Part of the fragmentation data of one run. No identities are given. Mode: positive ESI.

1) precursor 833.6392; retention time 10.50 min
158.964:14 180.951:4 200.949:4 216.923:7 218.913:7 219.052:4 226.952:34 264.287:4 271.965:4 279.119:4 292.948:4 296.985:5 335.996:5 406.956:4 408.064:4 428.976:4 430.913:9 493.946:4 769.554:4 777.544:4 833.647:100

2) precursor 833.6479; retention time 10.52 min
107.968:3 135.007:9 158.967:7 200.946:4 218.914:8 226.950:50 270.982:4 294.930:8 362.919:7 430.919:4 470.941:3 675.556:3 830.625:4 831.591:3 833.648:100

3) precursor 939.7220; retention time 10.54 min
158.966:25 200.951:12 216.918:8 226.951:100 252.877:6 294.940:9 336.924:7 362.927:27 394.880:6 430.915:12 459.872:5 465.221:7 498.894:6 528.536:5 532.304:5 696.882:5 869.719:42 870.646:6 870.731:13 871.599:5 871.651:8 871.713:17 871.749:20 872.742:10 935.604:5 936.614:7 937.737:5

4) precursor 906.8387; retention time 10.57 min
158.963:7 162.055:2 216.928:3 226.868:4 226.952:100 227.947:3 294.940:14 298.021:2 352.223:2 362.931:32 363.920:5 397.838:3 430.916:30 431.892:2 431.927:2 498.861:5 498.892:5 513.260:2 566.878:2 566.917:2 572.842:2 577.275:2 634.842:3 843.704:2 902.743:3 903.706:4 903.755:5 904.684:2

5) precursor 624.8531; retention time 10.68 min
149.024:7 158.940:6 158.962:16 200.954:12 216.897:7 216.925:35 218.917:11 226.950:42 242.151:5 269.930:5 287.003:6 289.940:9 331.954:7 351.970:6 371.965:5 393.962:7 413.978:11 415.974:5 455.991:9 475.990:6 477.984:9 491.242:5 539.998:20 540.994:6 558.044:5 621.905:9 622.031:100 623.033:27

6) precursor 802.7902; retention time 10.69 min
135.009:11 158.964:12 200.958:10 216.899:8 226.951:100 256.961:8 270.987:10 294.929:6 326.921:6 330.240:6 362.923:12 430.879:5 460.980:5 672.619:6 734.610:5 800.498:5

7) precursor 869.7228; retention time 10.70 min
95.090:2 158.963:7 216.921:4 226.951:25 243.937:2 256.951:2 291.185:6 292.210:2 293.205:3 294.217:2 294.929:2 305.206:2 319.218:26 320.222:7 321.221:5 362.890:3 362.929:6 430.914:3 551.470:2 573.478:3 575.491:2 585.443:2 587.415:2 588.474:3 613.480:16 614.485:7 615.482:4 869.718:100

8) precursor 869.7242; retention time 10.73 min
158.968:6 216.931:3 226.949:23 239.235:3 291.193:8 292.191:3 293.206:4 305.202:3 319.225:32 320.196:2 320.227:10 321.226:4 326.943:2 362.923:7 430.909:4 498.888:2 551.478:3 552.509:3 573.483:3 577.481:3 585.437:5 586.432:4 599.469:2 613.398:3 613.471:21 614.467:10 615.505:5 869.715:100

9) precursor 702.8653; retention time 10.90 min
158.966:28 161.022:1 162.051:2 176.063:1 184.895:1 226.951:100 227.955:4 228.954:2 229.003:2 294.930:4 324.900:1 362.925:11 366.264:2 430.909:2 431.921:1 446.096:1 498.869:1 700.662:1

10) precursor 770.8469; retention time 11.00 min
95.067:1 158.965:18 162.056:1 174.029:1 226.951:100 227.955:3 228.957:2 269.993:1 270.990:1 294.939:9 295.953:2 297.002:2 298.021:2 362.923:13 363.931:2 430.902:6 498.842:2 498.902:2 566.883:1

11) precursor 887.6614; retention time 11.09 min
107.981:5 135.004:4 158.969:6 226.949:30 270.976:5 292.200:4 293.195:4 319.217:4 362.917:4 430.911:6 449.287:3 485.392:4 565.504:6 663.400:4 775.463:4 775.533:18 776.552:4 883.725:10 884.694:11 885.622:4 885.683:10 885.740:29 887.666:100

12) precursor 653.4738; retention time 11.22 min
107.974:8 158.963:9 175.946:6 217.080:4 226.947:19 243.942:7 244.976:4 261.036:14 262.031:7 264.240:3 313.070:4 404.073:4 653.467:100

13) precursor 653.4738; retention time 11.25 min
117.037:2 158.971:5 176.075:2 200.959:3 203.034:2 226.954:11 243.940:3 261.037:11 262.031:4 299.005:2 314.983:2 315.192:3 653.474:100

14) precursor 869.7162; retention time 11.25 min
158.967:10 226.893:6 226.952:59 279.227:4 291.185:13 294.945:7 319.220:29 320.219:8 327.000:5 342.167:5 362.915:6 392.871:4 430.900:5 460.972:5 498.913:7 542.276:4 585.401:5 585.448:10 587.448:5 613.470:13 614.464:10 615.373:5 615.473:6 615.509:9 641.501:5 799.484:5 869.718:100

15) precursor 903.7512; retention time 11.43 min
158.954:6 226.951:100 292.962:7 294.929:11 315.058:4 336.914:6 352.211:5 353.268:8 358.950:5 362.850:5 362.930:43 394.993:5 425.131:4 430.910:34 431.920:4 495.099:4 498.896:11 588.789:5 647.509:8 648.522:7 899.765:7 901.672:4 901.742:8 903.759:31

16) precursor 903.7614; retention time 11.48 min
158.899:5 158.970:17 206.007:4 226.910:9 226.952:100 227.956:11 229.963:4 293.013:4 294.924:9 294.940:10 353.205:4 353.262:9 362.863:10 362.927:27 374.991:4 430.852:7 430.911:30 431.915:8 498.908:6 566.891:6 645.455:3 645.506:4 900.698:3 901.742:6 903.749:29

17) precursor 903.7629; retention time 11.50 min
158.968:12 162.064:4 176.047:4 200.888:4 200.931:4 226.902:4 226.949:100 227.956:6 270.976:6 292.964:5 294.916:5 294.949:15 300.991:4 336.933:6 353.256:10 362.921:32 430.846:4 430.913:28 498.027:4 566.883:6 647.429:5 647.529:4 901.722:11 901.765:10 903.759:23

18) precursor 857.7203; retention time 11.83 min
158.967:15 200.958:6 204.980:6 226.952:45 227.949:7 239.213:6 243.940:10 270.976:8 293.206:13 307.218:6 321.223:7 362.921:10 379.932:7 430.919:7 447.908:11 451.005:5 601.487:6 602.464:4 603.496:6 615.470:5 615.513:7 855.689:6 857.728:100

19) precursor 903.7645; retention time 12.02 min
158.963:14 176.977:3 198.952:3 200.943:7 218.916:3 226.879:3 226.950:100 227.947:4 270.979:3 271.980:3 292.927:3 294.939:16 298.958:3 358.946:3 362.787:3 362.926:39 430.823:4 430.853:5 430.908:26 498.905:11 566.886:4 646.483:3 702.858:4 901.761:7 903.759:7

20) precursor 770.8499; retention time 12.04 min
135.003:1 156.988:2 158.963:22 162.051:1 200.948:1 226.861:2 226.950:100 227.956:4 243.970:1 294.887:1 294.938:9 295.933:2 298.018:1 362.113:1 362.919:11 363.932:1 430.914:5 498.879:1 498.921:2 500.942:1 569.962:1

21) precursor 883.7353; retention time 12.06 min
135.006:13 158.966:10 200.954:15 226.955:32 268.969:7 269.994:9 270.905:5 270.980:25 291.197:10 294.940:9 305.218:9 319.222:18 336.929:11 338.928:8 362.925:10 404.903:9 406.963:5 430.923:4 472.889:5 474.906:4 474.955:9 602.500:7 613.472:9 614.484:7 615.494:6 629.502:5 881.756:5 883.735:100

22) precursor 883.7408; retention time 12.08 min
133.104:6 135.000:6 158.965:15 200.930:9 200.957:13 226.951:51 243.941:8 270.980:27 291.169:6 291.196:8 305.211:6 307.218:6 319.226:23 321.238:10 336.917:12 343.012:7 362.913:10 404.918:7 405.963:10 474.948:8 544.941:6 566.515:5 566.895:6 602.499:6 615.485:7 627.478:11 641.513:7 883.745:100

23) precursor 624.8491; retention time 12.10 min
149.016:7 158.965:12 200.954:15 216.921:14 218.920:11 226.920:5 226.953:31 284.909:3 292.921:7 294.908:4 294.945:3 331.923:3 349.967:4 351.961:4 393.924:3 393.971:9 413.992:4 441.537:3 475.985:5 477.978:9 540.003:15 557.864:3 558.011:5 558.999:5 621.907:6 622.026:100 622.932:3 623.031:40

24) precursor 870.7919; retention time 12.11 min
158.959:13 193.008:8 200.955:12 216.923:5 218.920:5 226.890:5 226.950:100 227.957:16 243.956:6 256.920:7 256.945:5 267.989:5 270.972:6 291.199:4 294.938:15 311.026:5 312.044:5 326.904:7 354.894:4 362.920:27 392.879:5 430.851:8 430.903:15 453.816:5 464.875:5 465.211:4 583.860:5 590.464:5

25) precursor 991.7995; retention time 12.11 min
158.930:7 158.971:11 164.903:7 175.954:8 200.944:6 216.922:10 226.951:100 243.915:9 294.908:7 294.941:19 298.024:7 311.926:15 336.932:9 352.894:7 362.921:36 363.926:6 379.924:9 380.000:8 380.922:6 384.858:5 420.885:8 430.906:18 447.905:13 498.908:6 515.906:11 583.868:6 583.895:7 857.740:8

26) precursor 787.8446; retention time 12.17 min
107.972:5 158.964:24 174.952:9 175.946:9 184.078:23 200.957:18 216.928:8 218.925:6 226.952:100 227.955:7 242.929:6 243.943:34 247.093:6 294.921:5 312.017:6 322.979:6 362.921:16 379.917:16 383.016:5 388.809:5 404.909:5 430.916:7 447.893:10 449.204:5 486.274:7 502.937:5 506.865:5 522.915:6

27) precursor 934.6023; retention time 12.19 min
142.931:7 158.967:45 184.077:8 216.908:7 216.929:6 226.894:10 226.950:100 227.949:6 294.937:19 320.854:10 336.911:8 352.898:11 362.922:22 388.851:8 404.911:6 430.913:27 431.924:6 456.826:12 498.855:8 524.757:9 524.803:16 566.900:6 625.795:6 737.466:6 760.836:6 799.424:6 932.602:7 934.601:86

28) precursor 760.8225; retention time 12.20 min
158.965:22 184.055:6 184.070:9 200.952:27 216.922:52 217.927:6 218.921:12 226.951:100 227.932:8 228.935:5 284.907:8 294.940:7 336.918:14 352.894:18 354.876:7 354.900:9 362.874:5 362.917:11 412.850:6 414.836:5 420.891:7 430.848:6 430.911:8 472.909:6 488.886:5 558.260:6 560.231:7 560.265:12

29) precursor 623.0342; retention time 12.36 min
248.990:5 274.935:6 287.944:6 289.946:9 290.930:6 292.927:5 311.950:7 331.954:14 349.964:5 351.950:11 371.957:5 373.965:8 393.967:23 395.973:5 411.975:4 413.974:18 415.971:13 455.987:21 457.981:7 475.990:23 477.995:51 478.949:6 540.006:94 540.970:4 541.016:6 557.933:8 558.017:30 623.031:100

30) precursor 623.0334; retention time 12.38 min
245.937:7 248.989:5 269.935:9 287.945:4 289.942:9 290.932:4 292.924:6 311.945:5 329.960:5 331.953:13 351.954:9 353.957:6 393.970:24 395.964:5 411.976:5 413.975:17 415.971:14 416.953:6 455.988:19 475.992:20 477.987:46 478.980:6 539.904:10 540.004:100 540.999:9 558.021:26 559.014:7 623.036:85

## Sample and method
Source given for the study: animalia
Instrument: maXis
Preparation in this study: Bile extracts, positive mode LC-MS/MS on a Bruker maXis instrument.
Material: bile
Method: positive mode LC-MS/MS, maXis
Study: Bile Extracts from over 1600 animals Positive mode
